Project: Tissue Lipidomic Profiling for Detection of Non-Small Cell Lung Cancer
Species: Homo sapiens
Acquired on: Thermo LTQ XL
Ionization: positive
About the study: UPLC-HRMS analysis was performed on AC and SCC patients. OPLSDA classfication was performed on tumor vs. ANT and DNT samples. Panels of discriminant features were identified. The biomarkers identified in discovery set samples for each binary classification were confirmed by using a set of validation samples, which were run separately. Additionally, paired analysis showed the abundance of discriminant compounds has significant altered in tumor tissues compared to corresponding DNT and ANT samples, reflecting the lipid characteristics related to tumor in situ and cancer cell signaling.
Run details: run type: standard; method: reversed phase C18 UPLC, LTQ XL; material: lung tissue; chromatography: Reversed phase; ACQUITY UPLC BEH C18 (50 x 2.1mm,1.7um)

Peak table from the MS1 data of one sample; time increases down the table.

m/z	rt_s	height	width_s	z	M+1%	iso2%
428.3326	992	1.9e3	8	-	-	-
708.5109	992	1.8e3	7	-	-	-
197.2630	992	1.8e3	6	-	-	-
177.1271	992	1.7e3	8	-	-	-
197.3434	993	1.1e4	6	-	-	-
114.0901	993	5.8e3	19	-	-	-
429.9070	993	4.7e3	11	-	-	-
121.1283	993	3.9e3	14	-	-	-
149.0227	993	3.3e3	14	-	-	-
84.0746	993	3.0e3	14	-	-	-
358.3693	993	2.6e3	19	-	-	-
1229.9617	993	2.4e3	14	-	-	-
339.3339	993	2.1e3	16	-	-	-
217.1057	993	1.9e3	9	-	-	-
60.4562	993	1.7e3	11	-	-	-
107.9655	993	1.7e3	12	-	-	-
54.0048	993	1.4e3	17	-	-	-
384.3536	994	6.9e3	8	-	-	-
199.2484	994	6.1e3	35	-	-	-
241.8240	994	2.4e3	10	-	-	-
302.3027	994	2.3e3	7	-	-	-
382.3300	994	2.2e3	23	-	-	-
188.1264	994	1.7e3	7	-	-	-
54.0065	994	1.5e3	11	-	-	-
59.0595	995	3.7e4	10	-	-	-
356.3162	995	2.2e3	8	-	-	-
122.0798	995	2.0e3	11	-	-	-
205.0858	996	1.2e4	6	-	-	-
90.0902	996	7.4e3	16	-	-	-
216.1584	996	5.4e3	11	-	-	-
315.8494	996	2.4e3	10	-	-	-
328.2620	996	2.3e3	12	-	-	-
236.1132	996	2.0e3	8	-	-	-
191.0722	996	2.0e3	20	-	-	-
282.2657	996	1.6e3	6	-	-	-
121.1191	997	2.0e4	10	-	-	-
102.1251	997	7.7e3	16	-	-	-
102.1291	997	5.7e3	5	-	-	-
279.1505	997	4.2e3	19	-	-	-
384.3577	997	4.1e3	14	-	-	-
122.0951	997	3.2e3	44	-	-	-
54.0049	997	1.5e3	8	-	-	-
68.7856	997	1.4e3	13	-	-	-
320.9683	997	1.3e3	8	-	-	-
301.1424	998	3.5e3	13	-	-	-
967.2860	998	3.2e3	10	-	-	-
318.2979	998	2.8e3	11	-	-	-
144.0796	998	1.5e3	13	-	-	-
430.4095	999	1.8e4	11	-	-	-
197.3397	999	1.1e4	9	-	-	-
279.1658	999	3.3e3	22	-	-	-
197.4194	999	2.3e3	7	-	-	-
96.0797	999	2.0e3	19	-	-	-
283.8330	999	1.6e3	9	-	-	-
121.1384	999	1.6e3	7	-	-	-
429.4151	1000	3.4e3	11	-	-	-
101.0698	1000	3.0e3	33	-	-	-
197.4211	1000	2.8e3	14	-	-	-
166.0861	1000	2.4e3	6	-	-	-
174.1108	1000	1.8e3	6	-	-	-
796.9901	1001	4.5e3	13	-	-	-
161.1062	1001	3.2e3	65	-	-	-
189.0958	1001	2.7e3	19	-	-	-
220.0381	1001	2.2e3	6	-	-	-
338.3168	1001	1.6e3	9	-	-	-
324.2190	1002	6.6e3	11	-	-	-
339.3462	1002	3.3e3	13	-	-	-
431.4129	1002	3.0e3	23	-	-	-
118.0660	1002	2.0e3	12	-	-	-
117.1456	1002	1.5e3	8	-	-	-
328.2867	1003	7.8e3	14	-	-	-
205.0733	1003	3.4e3	52	-	-	-
226.9521	1003	2.2e3	10	-	-	-
271.2251	1003	1.7e3	16	-	-	-
197.3413	1004	1.0e4	14	-	-	-
338.3301	1004	4.1e3	16	-	-	-
388.3898	1004	3.8e3	35	-	-	-
170.0652	1004	2.6e3	43	-	-	-
217.1052	1004	2.3e3	19	-	-	-
60.4587	1004	2.0e3	41	-	-	-
78.9641	1004	1.1e3	6	-	-	-
195.1236	1005	3.4e3	17	-	-	-
384.3614	1005	3.2e3	5	-	-	-
199.9891	1005	2.0e3	10	-	-	-
117.1009	1005	1.6e3	17	-	-	-
90.9757	1006	5.6e4	41	-	-	-
120.0434	1006	2.3e4	33	-	-	-
406.3299	1006	2.1e4	20	-	-	-
121.1193	1006	1.8e4	18	-	-	-
794.7252	1006	4.7e3	11	-	-	-
105.0412	1006	4.3e3	12	-	-	-
429.4175	1006	3.1e3	16	-	-	-
460.2644	1006	2.5e3	26	-	-	-
315.8530	1006	2.4e3	18	-	-	-
197.1288	1006	2.3e3	16	-	-	-
385.3369	1006	2.2e3	6	-	-	-
197.3449	1007	1.1e4	3	-	-	-
386.3549	1007	4.0e3	38	-	-	-
332.1464	1007	3.4e3	30	-	-	-
284.2931	1007	2.1e3	7	-	-	-
128.0693	1008	3.9e3	52	-	-	-
393.2873	1008	2.1e3	16	-	-	-
180.1005	1008	1.7e3	10	-	-	-
72.0798	1009	5.5e3	19	-	-	-
384.3564	1009	4.0e3	13	-	-	-
119.1056	1009	2.6e3	9	-	-	-
281.1639	1009	2.4e3	34	-	-	-
194.1161	1009	1.8e3	8	-	-	-
59.0595	1010	5.4e4	28	-	-	-
384.3375	1010	8.8e3	13	-	-	-
130.1583	1010	6.5e3	13	-	-	-
794.7150	1010	4.0e3	12	-	-	-
429.4141	1010	3.7e3	19	-	-	-
848.7657	1010	2.6e3	5	-	-	-
180.0794	1010	2.4e3	28	-	-	-
158.0800	1010	2.4e3	7	-	-	-
300.1997	1010	2.3e3	38	-	-	-
54.0056	1010	1.8e3	10	-	-	-
283.5415	1010	1.7e3	6	-	-	-
54.0107	1010	1.5e3	6	-	-	-
373.3437	1011	1.2e4	16	-	-	-
324.2190	1011	8.1e3	9	-	-	-
70.9344	1011	4.4e3	6	-	-	-
184.1696	1011	3.9e3	8	-	-	-
212.1500	1011	3.2e3	15	-	-	-
110.0589	1011	2.3e3	15	-	-	-
113.1062	1011	2.3e3	9	-	-	-
216.9208	1011	2.0e3	6	-	-	-
283.8331	1011	1.9e3	7	-	-	-
283.6385	1011	1.9e3	15	-	-	-
158.9642	1012	6.3e3	22	-	-	-
797.0001	1012	5.0e3	29	-	-	-
274.2749	1012	5.0e3	16	-	-	-
177.0341	1012	2.4e3	14	-	-	-
231.1144	1012	2.2e3	66	-	-	-
197.3335	1013	1.1e4	3	-	-	-
121.1177	1013	9.2e3	13	-	-	-
166.1059	1013	2.9e3	20	-	-	-
252.1599	1013	2.4e3	9	-	-	-
708.5062	1013	2.0e3	11	-	-	-
61.0275	1013	1.7e3	12	-	-	-
149.0219	1014	4.6e3	13	-	-	-
820.7352	1014	3.7e3	12	-	-	-
196.1165	1014	2.8e3	56	-	-	-
54.0023	1014	1.7e3	22	-	-	-
53.5550	1014	1.7e3	39	-	-	-
188.1274	1014	1.6e3	9	-	-	-
118.0853	1015	5.6e4	15	-	-	-
384.3352	1015	6.3e3	19	-	-	-
273.4881	1015	6.1e3	8	-	-	-
279.1650	1015	4.4e3	22	-	-	-
338.3311	1015	4.1e3	11	-	-	-
429.3928	1015	3.4e3	20	-	-	-
214.0902	1015	2.8e3	7	-	-	-
148.9340	1015	2.8e3	40	-	-	-
810.7492	1015	2.2e3	6	-	-	-
412.3746	1015	2.1e3	4	-	-	-
184.9841	1015	1.8e3	7	-	-	-
100.0746	1016	9.4e3	17	-	-	-
808.7332	1016	4.2e3	12	-	-	-
383.3975	1016	2.7e3	8	-	-	-
339.3462	1016	2.6e3	10	-	-	-
782.7181	1016	2.1e3	11	-	-	-
194.1169	1016	1.7e3	11	-	-	-
328.2757	1016	1.7e3	7	-	-	-
197.3378	1017	1.0e4	12	-	-	-
168.1236	1017	4.8e3	13	-	-	-
116.1059	1017	2.8e3	48	-	-	-
834.7534	1017	2.6e3	4	-	-	-
836.7626	1017	2.5e3	9	-	-	-
88.5559	1017	2.5e3	43	-	-	-
197.4188	1017	2.3e3	18	-	-	-
199.2588	1017	1.9e3	11	-	-	-
374.3471	1018	4.7e3	32	-	-	-
808.7417	1018	3.3e3	7	-	-	-
53.9991	1018	1.7e3	9	-	-	-
192.1371	1018	1.6e3	6	-	-	-
172.1512	1019	2.8e3	14	-	-	-
199.2542	1020	8.0e3	7	-	-	-
88.5576	1020	2.8e3	21	-	-	-
118.1215	1020	2.7e3	12	-	-	-
224.9549	1020	2.3e3	8	-	-	-
327.0069	1020	2.1e3	13	-	-	-
53.9971	1020	1.9e3	21	-	-	-
384.3563	1021	4.8e3	7	-	-	-
429.9300	1021	4.6e3	14	-	-	-
123.0914	1021	3.4e3	8	-	-	-
1229.9411	1021	2.6e3	7	-	-	-
201.1107	1021	2.3e3	22	-	-	-
393.2886	1021	2.0e3	7	-	-	-
163.1312	1021	2.0e3	13	-	-	-
205.0855	1022	1.4e4	6	-	-	-
199.2468	1022	6.4e3	11	-	-	-
413.2672	1022	4.0e3	39	-	-	-
178.1250	1022	3.6e3	19	-	-	-
429.3898	1022	3.2e3	7	-	-	-
54.0023	1022	1.4e3	8	-	-	-
151.0957	1023	1.1e4	12	-	-	-
338.3434	1023	8.5e3	19	-	-	-
195.1234	1023	3.4e3	8	-	-	-
